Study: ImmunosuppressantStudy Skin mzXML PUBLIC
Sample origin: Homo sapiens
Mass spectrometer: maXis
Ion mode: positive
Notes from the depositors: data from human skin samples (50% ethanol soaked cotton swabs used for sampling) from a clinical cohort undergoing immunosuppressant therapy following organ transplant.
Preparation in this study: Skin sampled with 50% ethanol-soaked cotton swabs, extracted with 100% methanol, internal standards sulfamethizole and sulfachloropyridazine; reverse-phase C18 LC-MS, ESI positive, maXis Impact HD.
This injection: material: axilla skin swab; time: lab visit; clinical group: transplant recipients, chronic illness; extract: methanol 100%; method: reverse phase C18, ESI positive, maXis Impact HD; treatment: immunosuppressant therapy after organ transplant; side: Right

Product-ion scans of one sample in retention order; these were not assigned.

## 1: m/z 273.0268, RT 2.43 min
**big peaks** 108.0440
**mid-size peaks** 156.0118 92.0488 109.0473
**small peaks** 190.8714 154.9504 189.1229 124.9449 271.1988 81.0334 109.0987 116.0285 80.0513 157.0134

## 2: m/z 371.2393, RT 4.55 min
**big peaks** 371.2390
**mid-size peaks** 329.1934
**small peaks** 318.9237 165.0964 272.1606 113.0612 330.1931 175.1105 290.9796

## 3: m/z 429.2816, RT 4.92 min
**big peaks** 429.2824
**mid-size peaks** 387.2362
**small peaks** 388.2372 131.0936 246.0094 387.3026 244.1171 230.9120 261.0987

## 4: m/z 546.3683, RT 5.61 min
**big peaks** 546.3707
**mid-size peaks** 503.3196 414.1071 205.0097
**small peaks** 369.1971 158.0340 259.0170

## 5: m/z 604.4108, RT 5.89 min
**big peaks** 604.4124
**small peaks** 229.9839 136.0044 183.0543 425.5115 281.1033 263.8766

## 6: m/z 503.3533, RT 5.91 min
**big peaks** 503.3528
**small peaks** 179.0162 216.9728 434.9576 208.1293 273.1731 327.8913 196.0313 174.1498 320.9823

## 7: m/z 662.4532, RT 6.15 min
**big peaks** 662.4531
**small peaks** 227.1261 165.0964 388.8717 217.0988 505.0354 284.1666 660.9341

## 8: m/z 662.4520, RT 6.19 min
**big peaks** 662.4517
**mid-size peaks** 140.0659 450.9933 559.0883 301.1459 536.8946 171.1095 195.9673 539.0008

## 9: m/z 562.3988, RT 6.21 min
**big peaks** 562.3990
**small peaks** 149.1043 104.0073 327.9342 512.0410

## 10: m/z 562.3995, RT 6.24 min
**big peaks** 562.4014
**mid-size peaks** 446.9637 354.8335 292.9169 195.1402

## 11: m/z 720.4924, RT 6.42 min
**big peaks** 720.4949
**small peaks** 476.3558 298.0660 361.9210 451.8483 656.3569 345.9099 157.0971 227.1207 349.1880 523.8381 677.4457

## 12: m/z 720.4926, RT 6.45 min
**big peaks** 720.4938
**small peaks** 233.2296 101.0893 344.2377 271.1036 98.9879 218.0446

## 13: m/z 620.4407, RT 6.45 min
**big peaks** 620.4426 540.0076
**mid-size peaks** 558.0181 413.9751 477.9875 393.9700 455.9888 541.0109 475.9947
**small peaks** 457.9876 371.9718 331.9552 351.9635 415.9716 475.9303 456.9921 291.9347 289.9390 331.0031 290.9258 373.9615 247.9358 287.9416 309.9443 559.0310 269.9398 478.9868 87.0700 224.9850 266.9240 614.2394 395.9720 494.0068 363.9316 227.9900 353.9584

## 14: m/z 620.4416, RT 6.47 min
**big peaks** 620.4409
**mid-size peaks** 540.0032 477.9919 558.0161 475.9935 455.9913
**small peaks** 393.9706 125.9888 415.9711 289.9450 541.0101 413.9789 351.9593 311.9452 331.9544 288.9366 457.9901 290.9264 330.0221 559.0107 269.9372 352.0182 309.9507 333.9736 287.9453 353.9590 539.6763 539.9077 493.9996 495.9927 208.9664 292.9156 329.9641 288.9886 234.9268 186.9601

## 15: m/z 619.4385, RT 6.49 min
**big peaks** 619.4385
**mid-size peaks** 540.0032
**small peaks** 477.9888 558.0185 475.9900 393.9700 455.9912 415.9753 541.0036 478.9965 396.9569 336.9451 413.9746 245.1417 291.9374 232.9822 331.9577 270.0019 353.9503 414.9667 290.9277 559.0110 249.0044 116.1266 351.9621 494.0033 457.9758 395.9606 398.9621 413.9328 560.6906 311.9771 411.9800 518.2196 331.0104 333.9560

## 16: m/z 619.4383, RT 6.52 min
**big peaks** 619.4375
**mid-size peaks** 540.0050 477.9908 331.9557 393.9683 558.0170 415.9727 475.9986 455.9890 291.9399
**small peaks** 289.9452 541.0094 371.9725 125.9922 373.9633 329.9524 309.9493 290.9207 411.9934 270.9806 292.9207 478.9748 350.9566 393.9144 457.9969 311.9450 332.9495 266.9878 269.9352 496.0108 309.9249 435.0414 168.9852 413.9765 105.9886 187.9415

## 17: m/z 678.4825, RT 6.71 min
**big peaks** 678.4833
**small peaks** 401.1292 312.8503 479.8177 297.1523 115.1085 505.3489 676.6196

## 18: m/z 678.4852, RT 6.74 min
**big peaks** 678.4833
**small peaks** 676.4935

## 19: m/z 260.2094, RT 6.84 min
**big peaks** 175.1110
**mid-size peaks** 147.0810 161.0989 176.1138 148.0848 133.1024 119.0878
**small peaks** 157.1022 105.0680 189.1312 106.0728 123.0424 131.0844 184.0985 134.1058 147.1199 174.1026 177.1228

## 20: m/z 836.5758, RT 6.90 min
**big peaks** 836.5765
**small peaks** 278.8973 573.4795 834.3907 824.6345 96.0891 184.0715 216.0789 315.1864 142.9323 565.9562 819.1195 576.5009 541.9158

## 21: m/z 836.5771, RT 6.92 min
**big peaks** 836.5765
**mid-size peaks** 331.2642 217.1810 526.3024 157.1221 303.0688 651.2751
**small peaks** 575.5383

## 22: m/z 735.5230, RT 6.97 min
**big peaks** 735.5233
**small peaks** 173.1559

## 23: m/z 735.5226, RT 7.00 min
**big peaks** 735.5228
**small peaks** 735.3699

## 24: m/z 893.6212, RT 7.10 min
**big peaks** 893.6133
**small peaks** 286.9971 253.1003 878.8122 834.9320 750.2794 615.4184 891.5007

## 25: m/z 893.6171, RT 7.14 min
**big peaks** 893.6151
**small peaks** 157.1247 782.6755 394.9076 158.1230 524.8235 882.0146 891.6575

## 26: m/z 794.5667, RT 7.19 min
**big peaks** 793.5639
**mid-size peaks** 794.5681
**small peaks** 794.3984

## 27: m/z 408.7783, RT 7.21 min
**big peaks** 408.7783 154.0816 174.9972 270.9791 327.2387 115.1138 164.0744 311.0177

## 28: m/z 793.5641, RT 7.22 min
**big peaks** 793.5647

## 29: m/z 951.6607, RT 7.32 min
**big peaks** 951.6566
**small peaks** 115.0732 605.9069 137.0934 233.1749 368.2525 175.1356 158.1278 172.9221 550.9158 157.1200

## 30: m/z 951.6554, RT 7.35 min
**big peaks** 951.6586
**small peaks** 520.8391 89.0613 302.1058 640.7524 177.1138 156.0432 242.8462

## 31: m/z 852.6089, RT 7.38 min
**big peaks** 852.6093
**small peaks** 848.6561 147.1171 331.1555 361.8377 587.3264 117.0888 174.1525 308.9035 363.2179 586.2892 177.1084 848.9786 589.4883

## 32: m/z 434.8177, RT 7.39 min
**big peaks** 155.0695 216.1286 173.1542 356.0538 369.2622 389.2520 387.2124 331.3179

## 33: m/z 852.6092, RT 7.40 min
**big peaks** 852.6096
**small peaks** 115.1134

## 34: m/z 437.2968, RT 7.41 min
**big peaks** 437.2957
**small peaks** 313.2023 311.2232 104.0072 369.2697 323.8073 429.2834 117.0921 387.2598 331.2062 371.2384 372.2375

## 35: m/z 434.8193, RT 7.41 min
**big peaks** 371.2336 429.2811 369.2635 331.2080 155.0719 317.1620 117.9578
**mid-size peaks** 117.0967 387.2658 322.0859 290.1801 213.9820 296.8054 329.1976 173.1522 311.2099 427.2995

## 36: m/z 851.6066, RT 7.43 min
**big peaks** 851.6070
**small peaks** 173.1534

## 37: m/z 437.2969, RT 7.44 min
**big peaks** 437.2971
**small peaks** 427.3000 213.1091 311.2272 170.0952 390.2593 138.0629 259.1555 195.1403 137.1331 317.2545 431.3150 435.2821 151.0732 429.2843 215.1257 387.2933

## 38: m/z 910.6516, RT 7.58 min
**big peaks** 910.6486
**small peaks** 115.1144 231.1904 173.1545 132.9882 201.1474 505.5457 97.1048 376.9825 608.4343 184.8964 87.0459 335.0808 174.1592 398.1849

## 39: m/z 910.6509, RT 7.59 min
**big peaks** 910.6513
**small peaks** 173.1555 906.6985

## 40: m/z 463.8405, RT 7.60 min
**big peaks** 173.1540 371.2389 387.2708
**mid-size peaks** 369.2592 269.1727 445.3038 429.2851 115.1111 117.0953 312.2482 385.2517 133.0952 256.1667 331.2121 313.1917 426.0951 446.3074 447.2946
